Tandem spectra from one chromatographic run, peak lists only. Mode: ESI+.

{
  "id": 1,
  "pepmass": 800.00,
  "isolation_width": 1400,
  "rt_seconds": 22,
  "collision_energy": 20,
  "mz": [1339.5139],
  "intensity": [100]
}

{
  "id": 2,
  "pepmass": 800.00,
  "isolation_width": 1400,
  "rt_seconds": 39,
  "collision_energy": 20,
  "mz": [182.9800],
  "intensity": [100]
}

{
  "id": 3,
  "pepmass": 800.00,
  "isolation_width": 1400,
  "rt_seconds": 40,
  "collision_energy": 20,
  "mz": [224.0130, 224.0058, 198.9574, 182.9792, 110.0193],
  "intensity": [24, 52, 59, 100, 82]
}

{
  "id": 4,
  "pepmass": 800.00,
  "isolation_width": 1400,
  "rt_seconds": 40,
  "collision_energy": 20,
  "mz": [224.0098, 198.9583, 184.9782, 183.9837, 182.9786, 110.0194],
  "intensity": [38, 29, 22, 29, 100, 35]
}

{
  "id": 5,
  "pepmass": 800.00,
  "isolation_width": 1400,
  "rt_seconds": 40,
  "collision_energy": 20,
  "mz": [224.0097, 198.9592, 184.9782, 184.9685, 183.9866, 183.9753, 182.9782, 110.0188],
  "intensity": [51, 35, 26, 20, 20, 18, 100, 34]
}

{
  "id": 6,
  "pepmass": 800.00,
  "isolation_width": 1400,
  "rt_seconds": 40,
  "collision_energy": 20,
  "mz": [226.0129, 225.0165, 225.0080, 224.0072, 198.9565, 184.9748, 183.9798, 182.9796, 110.0214],
  "intensity": [25, 18, 18, 47, 24, 32, 31, 100, 32]
}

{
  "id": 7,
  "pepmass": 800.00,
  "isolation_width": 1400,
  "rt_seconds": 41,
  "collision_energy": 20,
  "mz": [224.0150, 198.9597, 184.9746, 183.9760, 182.9797, 110.0201],
  "intensity": [27, 22, 37, 31, 100, 30]
}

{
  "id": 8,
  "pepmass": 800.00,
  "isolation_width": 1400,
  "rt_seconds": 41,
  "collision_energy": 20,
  "mz": [224.0127, 198.9578, 184.9789, 183.9794, 182.9784, 110.0192],
  "intensity": [36, 23, 27, 33, 100, 27]
}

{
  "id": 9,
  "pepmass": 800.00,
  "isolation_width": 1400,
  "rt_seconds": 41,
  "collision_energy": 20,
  "mz": [224.0199, 224.0048, 198.9560, 184.9784, 183.9802, 182.9781, 110.0213],
  "intensity": [15, 31, 44, 30, 26, 100, 25]
}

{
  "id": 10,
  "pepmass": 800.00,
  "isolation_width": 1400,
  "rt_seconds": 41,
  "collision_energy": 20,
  "mz": [224.0096, 198.9578, 184.9758, 183.9811, 182.9802],
  "intensity": [40, 51, 34, 47, 100]
}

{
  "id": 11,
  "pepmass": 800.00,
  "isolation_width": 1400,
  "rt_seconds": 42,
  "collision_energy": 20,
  "mz": [224.0071, 198.9564, 184.9802, 183.9829, 182.9785, 110.0218],
  "intensity": [35, 48, 29, 33, 100, 28]
}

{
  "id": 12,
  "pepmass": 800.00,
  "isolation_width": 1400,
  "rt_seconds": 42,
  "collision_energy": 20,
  "mz": [226.0085, 224.0090, 198.9581, 184.9751, 183.9831, 183.9705, 182.9800, 110.0192],
  "intensity": [14, 41, 32, 29, 26, 7, 100, 32]
}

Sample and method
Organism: Centella asiatica
Instrument: Waters Synapt-XS
Study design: Callus of Centella asiatica was grown under white fluorescent light, giving white callus, or under white LED light, giving purple callus. Methanolic extracts of the two callus lines were profiled by untargeted UHPLC-HDMS to find newly synthesised anthocyanins and co-pigments.
Run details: extract: methanol; method: HSS T3 C18 reversed phase, positive ESI, Synapt XS; treatment: white LED light; callus colour: purple; material: callus
Data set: Reprogramming the metabolome of Centella asiatica (L.) Urban callus: Profiling of newly synthesized cryptic anthocyanins triggered by LED light exposure
